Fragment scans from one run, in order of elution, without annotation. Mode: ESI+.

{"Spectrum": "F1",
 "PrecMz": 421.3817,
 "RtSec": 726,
 "mz": [85.100, 87.032, 95.087, 105.035, 127.146, 128.145, 135.115, 147.098, 147.115, 149.022, 149.133, 150.022, 153.057, 161.130, 163.144, 165.086, 189.163, 201.160, 217.121, 218.198, 227.175, 231.212, 259.097, 265.971, 275.164, 294.186, 298.699, 406.308, 419.284, 419.350, 421.383],
 "rel": [11, 5, 12, 5, 34, 7, 4, 6, 4, 100, 8, 6, 5, 8, 6, 5, 15, 6, 5, 10, 9, 5, 4, 4, 5, 5, 5, 5, 7, 13, 38]}

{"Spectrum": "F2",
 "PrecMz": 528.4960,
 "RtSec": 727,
 "mz": [95.083, 123.118, 177.065, 184.072, 242.248, 250.181, 252.266, 256.262, 264.233, 270.279, 274.276, 288.286, 302.122, 320.977, 330.916, 355.272, 366.244, 369.255, 381.180, 382.309, 409.336, 447.273, 485.359, 492.528, 493.405, 499.380, 507.476, 509.460, 510.492, 511.486, 512.502, 525.320, 525.386, 525.443, 526.518, 528.499],
 "rel": [9, 11, 9, 16, 8, 12, 15, 16, 9, 9, 9, 8, 10, 9, 9, 8, 9, 8, 9, 8, 9, 8, 12, 12, 8, 8, 14, 8, 33, 16, 10, 9, 23, 13, 9, 100]}

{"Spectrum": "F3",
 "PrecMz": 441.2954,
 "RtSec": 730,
 "mz": [95.081, 111.115, 121.105, 133.088, 145.092, 151.080, 159.113, 163.130, 163.150, 165.094, 168.061, 177.140, 185.127, 193.159, 203.050, 203.104, 215.174, 216.143, 219.175, 223.243, 229.186, 234.229, 243.198, 277.101, 289.218, 299.262, 315.161, 356.332, 388.303, 395.804, 398.762, 438.345, 439.207, 439.308, 439.385, 441.300],
 "rel": [7, 9, 10, 8, 8, 6, 6, 6, 6, 7, 7, 10, 8, 8, 6, 7, 7, 15, 14, 7, 8, 6, 6, 7, 6, 7, 7, 9, 8, 8, 7, 6, 6, 13, 25, 100]}

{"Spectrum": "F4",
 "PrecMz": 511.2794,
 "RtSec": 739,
 "mz": [80.948, 142.122, 142.937, 154.987, 155.004, 173.128, 177.108, 201.130, 240.104, 300.291, 339.278, 347.315, 393.353, 437.287, 443.286, 446.315, 448.427, 453.389, 463.303, 469.377, 477.326, 491.469, 495.432, 508.303, 508.360, 508.493, 509.329, 509.447],
 "rel": [4, 5, 100, 4, 5, 4, 8, 5, 6, 4, 6, 7, 4, 4, 6, 4, 6, 4, 5, 6, 5, 7, 6, 8, 5, 5, 5, 4]}

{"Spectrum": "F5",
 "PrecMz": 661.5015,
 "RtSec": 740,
 "mz": [87.045, 120.087, 135.119, 145.027, 147.114, 177.053, 183.212, 204.141, 217.189, 235.165, 241.160, 275.126, 293.235, 299.264, 301.219, 321.239, 326.270, 335.253, 345.196, 357.246, 359.240, 361.183, 363.247, 521.448, 523.469, 530.225, 545.376, 612.419, 618.484, 643.509, 658.424, 658.516, 659.445, 659.486, 659.548, 661.502],
 "rel": [4, 3, 4, 11, 4, 40, 3, 3, 4, 3, 5, 5, 4, 5, 4, 8, 4, 3, 4, 4, 4, 3, 16, 4, 5, 6, 4, 4, 4, 4, 8, 16, 10, 16, 15, 100]}

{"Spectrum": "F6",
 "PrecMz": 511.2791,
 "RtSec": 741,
 "mz": [87.041, 94.066, 104.990, 115.078, 137.061, 142.910, 142.938, 151.093, 160.948, 161.131, 165.090, 195.138, 236.247, 252.145, 255.259, 270.264, 284.219, 298.244, 313.196, 337.279, 341.158, 372.234, 422.292, 429.792, 469.286, 469.329, 475.292, 477.393, 478.456, 487.295, 490.246, 490.453, 508.290, 509.426, 509.499, 511.275],
 "rel": [10, 6, 6, 6, 8, 6, 100, 7, 14, 8, 7, 6, 10, 9, 8, 8, 7, 7, 6, 7, 6, 7, 6, 7, 8, 11, 7, 7, 7, 7, 10, 11, 14, 18, 11, 21]}

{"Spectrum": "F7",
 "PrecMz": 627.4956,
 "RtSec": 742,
 "mz": [106.049, 121.100, 145.063, 184.076, 217.011, 237.225, 279.227, 280.228, 289.286, 294.244, 312.252, 317.205, 318.213, 330.262, 347.256, 348.231, 367.260, 381.269, 382.260, 387.283, 399.286, 413.317, 579.392, 596.052, 601.379, 607.473, 609.481, 610.484, 624.459, 624.506, 624.551, 625.296, 625.375, 625.479, 625.547, 627.494],
 "rel": [6, 7, 8, 5, 5, 15, 6, 11, 6, 14, 6, 6, 7, 7, 7, 5, 7, 6, 5, 5, 9, 5, 6, 5, 6, 5, 20, 12, 14, 6, 18, 6, 5, 100, 7, 91]}

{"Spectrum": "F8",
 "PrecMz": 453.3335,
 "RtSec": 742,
 "mz": [79.041, 98.986, 117.957, 127.009, 145.013, 155.008, 165.090, 174.091, 179.183, 182.196, 183.042, 187.033, 188.041, 193.002, 214.042, 240.208, 255.086, 261.893, 267.047, 274.074, 283.809, 284.269, 286.226, 326.316, 327.329, 338.391, 339.348, 387.364, 404.191, 407.334, 412.329, 418.802, 429.032, 451.313, 451.361, 453.333],
 "rel": [6, 9, 9, 5, 3, 5, 4, 5, 4, 6, 12, 11, 9, 5, 4, 7, 4, 4, 5, 5, 4, 4, 5, 5, 8, 5, 6, 5, 4, 4, 4, 6, 4, 8, 5, 100]}

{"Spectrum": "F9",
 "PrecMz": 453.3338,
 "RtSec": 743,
 "mz": [98.984, 112.121, 117.963, 123.122, 125.094, 127.016, 141.166, 155.013, 158.885, 165.046, 174.993, 183.042, 186.011, 187.032, 188.047, 205.187, 209.083, 250.090, 254.233, 313.251, 314.135, 327.323, 336.235, 341.036, 351.119, 372.743, 381.792, 389.191, 391.171, 395.230, 405.339, 415.381, 436.452, 451.270, 451.312, 453.335],
 "rel": [4, 6, 3, 4, 3, 4, 4, 8, 3, 3, 4, 13, 3, 12, 3, 4, 7, 3, 5, 4, 3, 3, 3, 4, 4, 3, 3, 5, 3, 4, 3, 4, 3, 3, 8, 100]}

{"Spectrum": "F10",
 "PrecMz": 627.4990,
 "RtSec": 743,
 "mz": [87.042, 159.972, 160.086, 175.150, 177.073, 203.106, 221.096, 237.222, 243.221, 244.168, 267.246, 292.201, 294.250, 312.248, 316.241, 322.079, 323.267, 349.281, 381.268, 399.285, 399.724, 522.424, 579.482, 582.323, 591.382, 593.130, 609.491, 610.465, 610.533, 611.533, 624.023, 624.474, 625.249, 625.413, 625.479, 627.497],
 "rel": [5, 5, 5, 5, 7, 5, 5, 5, 6, 5, 5, 5, 9, 7, 5, 7, 8, 5, 6, 7, 5, 6, 6, 6, 6, 8, 8, 6, 12, 7, 9, 19, 6, 12, 100, 72]}

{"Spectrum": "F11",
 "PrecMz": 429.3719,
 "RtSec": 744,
 "mz": [85.102, 126.134, 132.063, 135.113, 149.098, 161.089, 165.090, 167.070, 172.125, 177.079, 177.096, 187.143, 191.107, 197.128, 203.144, 205.125, 207.101, 218.122, 219.138, 231.140, 233.153, 243.170, 247.168, 254.162, 259.093, 302.974, 320.101, 373.312, 409.777, 413.341, 419.771, 423.357, 427.303, 427.356, 427.396, 429.374],
 "rel": [10, 9, 9, 8, 8, 8, 26, 24, 8, 9, 18, 10, 18, 11, 11, 8, 13, 8, 8, 14, 22, 8, 9, 8, 9, 9, 8, 13, 12, 8, 8, 8, 89, 32, 12, 100]}

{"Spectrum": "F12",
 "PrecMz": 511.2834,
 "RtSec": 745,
 "mz": [91.052, 97.101, 99.083, 117.087, 137.060, 142.939, 145.103, 149.058, 151.085, 154.985, 155.007, 183.041, 187.094, 200.139, 206.022, 231.133, 234.232, 253.104, 270.036, 274.048, 280.172, 283.297, 297.891, 298.215, 315.179, 320.992, 337.252, 338.276, 354.307, 405.380, 409.194, 492.488, 494.381, 508.392, 509.514, 511.283],
 "rel": [5, 4, 9, 7, 6, 100, 4, 5, 6, 4, 5, 4, 5, 7, 7, 6, 5, 7, 4, 5, 6, 5, 5, 6, 7, 5, 4, 7, 4, 4, 4, 6, 4, 5, 5, 24]}

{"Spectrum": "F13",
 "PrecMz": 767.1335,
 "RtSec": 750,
 "mz": [101.096, 123.084, 165.073, 223.061, 224.062, 225.044, 226.041, 227.036, 239.098, 240.099, 282.051, 285.024, 301.063, 357.072, 361.030, 371.104, 372.108, 400.994, 401.988, 403.962, 418.995, 420.991, 476.994, 491.053, 564.069, 729.156, 763.479, 763.563, 764.176, 764.575, 765.187, 765.437, 765.518, 765.577, 765.632, 767.135],
 "rel": [3, 2, 2, 3, 3, 3, 3, 4, 2, 3, 3, 3, 2, 2, 3, 2, 2, 2, 2, 2, 4, 5, 2, 6, 2, 2, 3, 3, 6, 4, 4, 2, 5, 3, 2, 100]}

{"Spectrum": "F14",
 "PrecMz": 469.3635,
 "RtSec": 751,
 "mz": [123.119, 171.995, 172.077, 173.068, 173.088, 177.054, 184.895, 186.090, 188.109, 190.903, 199.093, 201.116, 205.054, 216.139, 217.140, 228.240, 244.264, 285.149, 289.152, 299.254, 313.050, 313.236, 324.162, 397.375, 421.350, 422.363, 439.280, 452.399, 458.233, 466.252, 466.385, 466.520, 467.223, 467.351, 467.539, 469.364],
 "rel": [4, 3, 3, 4, 3, 3, 3, 4, 10, 3, 3, 22, 3, 29, 8, 4, 4, 3, 3, 3, 3, 4, 3, 3, 3, 3, 4, 3, 3, 4, 8, 13, 3, 7, 8, 100]}

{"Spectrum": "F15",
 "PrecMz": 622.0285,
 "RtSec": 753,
 "mz": [79.059, 87.043, 101.097, 125.989, 205.111, 216.139, 218.146, 236.952, 243.214, 248.821, 248.911, 261.222, 287.948, 289.945, 291.995, 331.248, 338.269, 343.179, 349.262, 365.280, 366.262, 393.870, 393.966, 477.980, 524.531, 540.001, 600.455, 603.497, 618.479, 619.372, 619.481, 619.518, 620.374, 620.442, 620.517, 622.027],
 "rel": [5, 5, 5, 6, 5, 5, 4, 4, 5, 4, 5, 4, 8, 4, 5, 5, 5, 4, 5, 5, 8, 4, 5, 6, 6, 10, 5, 6, 14, 24, 15, 14, 14, 6, 5, 100]}

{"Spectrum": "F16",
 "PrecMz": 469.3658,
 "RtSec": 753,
 "mz": [81.069, 85.100, 102.051, 162.125, 163.066, 172.072, 176.081, 183.044, 184.204, 201.116, 202.121, 204.130, 207.099, 208.004, 209.082, 216.136, 217.140, 226.251, 244.256, 256.877, 299.253, 389.232, 397.280, 450.275, 451.318, 452.367, 456.346, 465.748, 466.378, 466.452, 466.533, 467.294, 467.360, 467.506, 467.544, 469.365],
 "rel": [3, 3, 3, 4, 3, 5, 3, 5, 4, 26, 4, 4, 8, 3, 3, 40, 10, 3, 4, 4, 3, 3, 5, 5, 4, 3, 5, 3, 4, 9, 13, 4, 6, 4, 8, 100]}

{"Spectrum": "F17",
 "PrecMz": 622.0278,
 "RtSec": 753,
 "mz": [97.110, 105.067, 137.133, 201.165, 216.139, 227.933, 241.944, 244.056, 252.929, 269.936, 279.231, 349.265, 363.261, 393.965, 413.976, 416.347, 455.993, 475.999, 540.022, 558.018, 564.488, 565.497, 573.358, 600.436, 607.527, 618.478, 618.545, 619.124, 619.369, 619.436, 619.492, 620.326, 620.367, 620.454, 620.513, 622.030],
 "rel": [5, 5, 5, 8, 10, 5, 6, 5, 7, 5, 5, 5, 10, 5, 7, 5, 7, 5, 6, 9, 6, 5, 6, 7, 8, 20, 5, 5, 37, 8, 25, 5, 13, 8, 6, 100]}

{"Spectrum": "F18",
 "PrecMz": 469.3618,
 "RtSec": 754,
 "mz": [141.978, 150.967, 157.083, 173.077, 177.086, 187.100, 189.130, 195.115, 201.114, 203.101, 204.102, 207.095, 215.028, 215.103, 216.139, 217.113, 217.141, 219.099, 226.120, 240.149, 244.256, 245.262, 248.135, 251.178, 252.068, 263.046, 263.239, 313.268, 338.153, 397.299, 466.357, 466.489, 466.538, 467.488, 467.532, 469.366],
 "rel": [2, 4, 3, 5, 4, 3, 3, 3, 17, 2, 4, 4, 3, 3, 53, 3, 6, 3, 3, 3, 3, 4, 3, 3, 3, 3, 3, 4, 6, 3, 3, 3, 22, 3, 8, 100]}

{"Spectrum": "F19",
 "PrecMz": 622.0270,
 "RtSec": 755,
 "mz": [125.989, 137.137, 141.098, 145.104, 163.074, 164.918, 201.115, 229.156, 234.153, 246.920, 265.255, 279.227, 309.951, 311.940, 317.066, 317.214, 337.168, 343.226, 367.217, 379.165, 381.363, 394.969, 496.581, 540.004, 558.021, 605.469, 606.446, 607.531, 618.484, 619.304, 619.362, 619.491, 620.366, 620.427, 620.492, 622.030],
 "rel": [7, 4, 4, 5, 5, 4, 5, 6, 5, 5, 6, 12, 9, 6, 10, 7, 5, 4, 4, 5, 5, 4, 4, 8, 6, 5, 5, 4, 15, 9, 44, 18, 11, 5, 12, 100]}

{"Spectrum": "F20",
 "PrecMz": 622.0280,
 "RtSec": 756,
 "mz": [137.099, 149.127, 160.116, 201.115, 216.137, 217.139, 218.151, 227.987, 229.102, 233.191, 245.935, 246.919, 269.930, 286.222, 321.240, 333.959, 334.148, 351.229, 393.961, 417.402, 470.350, 475.932, 539.997, 558.021, 564.511, 565.507, 573.366, 600.447, 601.459, 618.477, 619.379, 619.437, 619.487, 620.365, 620.506, 622.027],
 "rel": [4, 5, 6, 10, 6, 7, 5, 6, 7, 5, 5, 5, 5, 5, 6, 5, 7, 5, 5, 5, 5, 5, 7, 5, 5, 5, 6, 6, 5, 7, 42, 19, 18, 11, 8, 100]}

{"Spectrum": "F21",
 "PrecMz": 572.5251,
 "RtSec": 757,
 "mz": [87.042, 115.964, 137.102, 164.922, 215.154, 240.281, 252.267, 264.266, 265.255, 266.252, 272.258, 280.257, 282.278, 283.249, 283.280, 295.240, 300.288, 301.294, 302.180, 310.267, 314.270, 315.280, 342.175, 527.996, 536.503, 537.507, 540.004, 540.502, 554.509, 555.511, 556.522, 558.448, 569.439, 570.380, 570.436, 572.528],
 "rel": [6, 4, 5, 9, 3, 5, 12, 17, 16, 4, 6, 4, 60, 4, 6, 4, 27, 9, 3, 4, 10, 4, 4, 4, 9, 8, 4, 4, 55, 11, 7, 4, 4, 4, 4, 100]}

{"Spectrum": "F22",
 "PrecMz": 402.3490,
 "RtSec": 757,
 "mz": [99.118, 108.057, 111.042, 121.066, 123.041, 123.107, 135.079, 136.050, 137.059, 138.066, 142.151, 144.062, 150.066, 151.058, 163.073, 164.072, 168.079, 177.091, 178.098, 187.004, 191.104, 193.125, 194.055, 206.127, 220.141, 228.039, 239.235, 244.253, 262.191, 271.968, 275.199, 372.005, 373.244, 373.310, 400.319, 402.347],
 "rel": [3, 3, 6, 6, 3, 4, 2, 8, 41, 12, 2, 3, 14, 2, 3, 2, 2, 40, 2, 2, 7, 3, 3, 2, 2, 2, 2, 3, 3, 2, 3, 2, 4, 2, 7, 100]}

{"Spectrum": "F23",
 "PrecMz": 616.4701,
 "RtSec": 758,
 "mz": [165.087, 173.086, 173.101, 187.100, 201.113, 206.151, 216.137, 217.139, 292.132, 317.148, 318.144, 320.121, 321.133, 322.142, 324.252, 334.145, 335.150, 336.163, 337.168, 348.159, 360.161, 362.167, 418.237, 427.353, 488.314, 544.383, 573.385, 585.420, 586.427, 600.443, 601.446, 603.044, 613.465, 614.517, 614.541, 616.472],
 "rel": [5, 7, 6, 7, 6, 6, 13, 5, 9, 6, 5, 10, 20, 8, 5, 12, 10, 10, 16, 6, 6, 11, 6, 6, 8, 7, 5, 10, 15, 78, 24, 5, 10, 7, 10, 100]}

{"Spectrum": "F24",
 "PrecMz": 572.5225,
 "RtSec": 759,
 "mz": [97.101, 115.966, 121.103, 125.060, 137.089, 147.113, 164.901, 164.918, 175.135, 217.080, 228.809, 240.108, 252.162, 252.270, 257.223, 257.823, 264.269, 265.267, 270.270, 272.255, 282.189, 282.278, 283.280, 300.288, 314.270, 318.301, 344.277, 369.172, 492.490, 529.406, 536.515, 537.510, 554.514, 555.519, 556.512, 572.527],
 "rel": [4, 4, 6, 3, 3, 4, 4, 4, 4, 4, 5, 4, 4, 6, 4, 4, 24, 8, 5, 5, 6, 58, 15, 20, 7, 3, 5, 4, 4, 5, 16, 6, 44, 16, 5, 100]}

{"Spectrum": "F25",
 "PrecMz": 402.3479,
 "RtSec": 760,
 "mz": [85.101, 99.120, 111.040, 113.121, 119.955, 123.042, 125.984, 135.079, 136.046, 137.058, 138.065, 139.074, 145.099, 149.130, 150.064, 163.076, 166.164, 177.089, 191.104, 192.120, 208.044, 262.010, 271.026, 299.138, 317.233, 342.240, 351.290, 359.290, 361.013, 379.432, 384.285, 385.205, 387.326, 395.778, 400.247, 402.349],
 "rel": [8, 3, 2, 3, 3, 3, 2, 3, 8, 24, 22, 2, 2, 2, 6, 4, 3, 37, 7, 7, 2, 3, 3, 3, 2, 2, 3, 4, 3, 2, 2, 2, 3, 2, 3, 100]}

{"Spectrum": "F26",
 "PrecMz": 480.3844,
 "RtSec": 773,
 "mz": [174.090, 175.097, 202.121, 218.153, 219.153, 480.380],
 "rel": [10, 5, 10, 100, 24, 24]}

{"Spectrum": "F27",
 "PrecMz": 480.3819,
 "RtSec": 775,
 "mz": [174.088, 176.107, 202.123, 218.154, 219.156, 480.383],
 "rel": [12, 5, 8, 100, 17, 17]}

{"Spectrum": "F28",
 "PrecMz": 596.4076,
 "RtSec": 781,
 "mz": [87.042, 95.083, 142.939, 160.078, 173.085, 187.099, 190.086, 195.061, 204.101, 205.103, 294.146, 309.327, 310.309, 311.312, 321.138, 322.146, 323.151, 324.155, 327.340, 334.142, 348.160, 362.179, 376.188, 378.208, 444.258, 445.231, 445.259, 458.267, 511.285, 512.318, 513.324, 529.220, 566.367, 593.598, 594.601, 596.409],
 "rel": [5, 5, 5, 4, 7, 7, 4, 5, 67, 12, 4, 5, 39, 5, 8, 12, 29, 4, 4, 6, 20, 4, 6, 5, 5, 3, 9, 7, 8, 31, 15, 4, 4, 12, 10, 100]}

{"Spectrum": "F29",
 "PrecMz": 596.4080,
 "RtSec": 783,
 "mz": [135.078, 160.073, 173.085, 175.103, 175.131, 187.097, 188.101, 195.063, 204.103, 205.108, 233.174, 273.267, 309.332, 310.311, 311.311, 322.140, 323.151, 324.159, 327.329, 334.143, 339.183, 348.162, 362.169, 376.190, 377.189, 378.210, 390.207, 444.251, 445.261, 458.278, 512.318, 513.319, 593.470, 593.596, 594.601, 596.411],
 "rel": [7, 3, 9, 4, 3, 6, 4, 4, 63, 11, 4, 3, 3, 28, 8, 9, 27, 5, 4, 6, 3, 11, 7, 6, 6, 4, 5, 4, 7, 7, 36, 17, 10, 11, 10, 100]}

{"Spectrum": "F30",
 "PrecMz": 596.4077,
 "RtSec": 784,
 "mz": [87.045, 143.091, 147.118, 161.116, 173.082, 174.092, 188.107, 189.079, 204.101, 205.102, 304.130, 309.327, 310.308, 321.130, 322.142, 323.154, 334.146, 348.154, 349.159, 376.188, 377.199, 378.204, 446.259, 512.317, 513.326, 514.330, 575.585, 593.444, 593.481, 593.591, 594.407, 594.455, 594.481, 594.596, 594.899, 596.409],
 "rel": [6, 5, 5, 5, 7, 7, 9, 7, 100, 19, 8, 12, 34, 5, 17, 19, 8, 15, 6, 6, 10, 7, 8, 32, 8, 7, 6, 6, 7, 9, 5, 5, 6, 9, 5, 94]}

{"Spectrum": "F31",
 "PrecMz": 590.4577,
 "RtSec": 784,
 "mz": [188.106, 202.123, 217.143, 308.125, 310.314, 327.334, 348.251, 406.232, 434.262, 546.401, 574.428, 575.426, 576.433, 587.485, 587.552, 588.395, 588.446, 588.488, 588.551, 588.884, 590.458],
 "rel": [6, 11, 5, 7, 6, 4, 4, 4, 4, 8, 58, 17, 7, 10, 95, 5, 4, 10, 34, 5, 100]}

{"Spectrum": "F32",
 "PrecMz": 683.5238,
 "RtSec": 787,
 "mz": [81.028, 121.102, 125.127, 161.060, 204.166, 205.094, 223.131, 228.910, 235.160, 259.180, 264.331, 280.263, 282.275, 299.311, 316.133, 330.253, 351.202, 375.736, 376.258, 387.211, 391.353, 458.944, 597.951, 602.313, 610.477, 624.451, 639.400, 662.229, 680.492, 680.547, 680.630, 681.132, 681.211, 681.495, 681.569, 683.522],
 "rel": [5, 3, 3, 2, 2, 3, 3, 3, 3, 3, 3, 3, 6, 4, 3, 3, 2, 3, 4, 3, 3, 3, 9, 3, 3, 3, 3, 3, 14, 6, 6, 4, 3, 14, 6, 100]}

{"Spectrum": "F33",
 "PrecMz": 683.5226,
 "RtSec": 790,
 "mz": [111.108, 133.098, 195.129, 195.140, 219.096, 223.128, 224.181, 258.221, 268.252, 280.134, 282.281, 300.287, 302.159, 332.249, 376.250, 378.214, 401.222, 429.366, 496.298, 507.246, 557.493, 562.171, 583.453, 588.463, 597.953, 603.400, 663.454, 664.614, 680.446, 680.492, 680.831, 681.294, 681.461, 681.523, 681.800, 683.524],
 "rel": [3, 2, 2, 3, 2, 3, 3, 2, 3, 3, 7, 4, 2, 2, 5, 2, 3, 4, 3, 3, 3, 2, 3, 3, 3, 2, 2, 4, 3, 8, 4, 3, 2, 6, 3, 100]}

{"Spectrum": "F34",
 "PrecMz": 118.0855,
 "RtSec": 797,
 "mz": [101.058, 118.085],
 "rel": [6, 100]}

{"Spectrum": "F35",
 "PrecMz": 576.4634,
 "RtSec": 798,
 "mz": [123.054, 123.122, 132.100, 150.131, 163.071, 177.094, 205.195, 207.116, 225.999, 251.019, 256.240, 268.281, 273.126, 301.210, 306.283, 319.027, 319.121, 328.298, 334.232, 335.234, 417.130, 450.811, 509.028, 516.367, 519.445, 532.218, 545.361, 554.535, 558.454, 559.391, 573.365, 573.443, 573.534, 574.375, 574.529, 576.460],
 "rel": [2, 2, 3, 2, 2, 2, 2, 2, 2, 2, 3, 2, 2, 2, 2, 2, 2, 2, 5, 3, 3, 2, 3, 2, 2, 2, 2, 2, 3, 2, 5, 3, 13, 5, 7, 100]}

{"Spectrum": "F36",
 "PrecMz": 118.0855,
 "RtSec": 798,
 "mz": [76.931, 118.086],
 "rel": [9, 100]}

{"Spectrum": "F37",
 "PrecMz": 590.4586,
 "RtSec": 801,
 "mz": [95.088, 119.085, 145.026, 177.055, 202.122, 264.270, 279.130, 280.099, 292.140, 294.111, 295.118, 307.120, 308.126, 310.309, 334.146, 334.246, 348.262, 366.259, 378.205, 392.220, 432.249, 460.292, 502.329, 531.393, 549.422, 572.465, 574.423, 575.420, 576.434, 577.445, 587.506, 587.548, 588.384, 588.442, 588.552, 590.458],
 "rel": [7, 6, 7, 10, 13, 6, 6, 5, 5, 14, 10, 9, 35, 7, 6, 5, 7, 5, 5, 5, 7, 8, 5, 6, 6, 5, 17, 5, 10, 7, 24, 25, 10, 63, 8, 100]}

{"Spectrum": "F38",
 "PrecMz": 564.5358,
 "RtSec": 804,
 "mz": [93.074, 188.044, 266.283, 281.298, 282.279, 283.285, 284.296, 294.272, 299.313, 300.284, 304.265, 309.136, 309.327, 310.309, 311.319, 327.335, 363.373, 405.132, 479.331, 515.317, 523.308, 544.525, 546.528, 547.528, 548.401, 548.535, 549.411, 550.415, 561.218, 561.325, 562.240, 562.318, 562.365, 562.423, 562.535, 564.536],
 "rel": [9, 8, 26, 16, 84, 20, 29, 8, 11, 16, 7, 8, 11, 53, 14, 18, 8, 7, 7, 17, 7, 8, 48, 27, 16, 9, 16, 9, 12, 44, 11, 12, 8, 26, 8, 100]}

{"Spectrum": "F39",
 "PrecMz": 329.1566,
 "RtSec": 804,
 "mz": [85.943, 90.979, 176.988, 200.987, 209.089, 212.878, 217.884, 218.883, 220.013, 230.867, 230.886, 239.225, 246.864, 247.881, 253.911, 257.241, 261.884, 262.901, 263.836, 263.883, 263.907, 264.889, 271.152, 271.191, 281.914, 283.134, 304.884, 310.687, 325.697, 327.223, 327.239, 327.301, 329.156],
 "rel": [10, 9, 10, 17, 17, 25, 8, 9, 8, 10, 8, 23, 14, 14, 21, 8, 13, 14, 12, 13, 9, 8, 12, 13, 20, 12, 8, 20, 11, 12, 18, 10, 100]}

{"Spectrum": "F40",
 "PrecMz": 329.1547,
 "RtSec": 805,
 "mz": [134.995, 149.056, 149.129, 164.965, 169.125, 171.011, 190.904, 209.946, 214.107, 220.880, 225.108, 232.863, 240.869, 243.053, 251.909, 255.098, 258.879, 263.888, 265.876, 284.152, 285.913, 297.113, 313.274, 327.175, 327.296, 327.361, 329.154],
 "rel": [12, 11, 5, 7, 7, 9, 10, 7, 12, 5, 8, 10, 5, 5, 7, 9, 10, 16, 9, 9, 7, 5, 11, 5, 7, 15, 100]}

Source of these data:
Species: Mus musculus
MS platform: Bruker impact HD (Q-TOF)
Preparation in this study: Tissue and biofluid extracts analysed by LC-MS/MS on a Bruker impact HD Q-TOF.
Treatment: saline (vehicle control)
Time: embryonic day 17.5
Material: feces
Data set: Maternal and fetal metabolites during MIA (mouse) E17.5
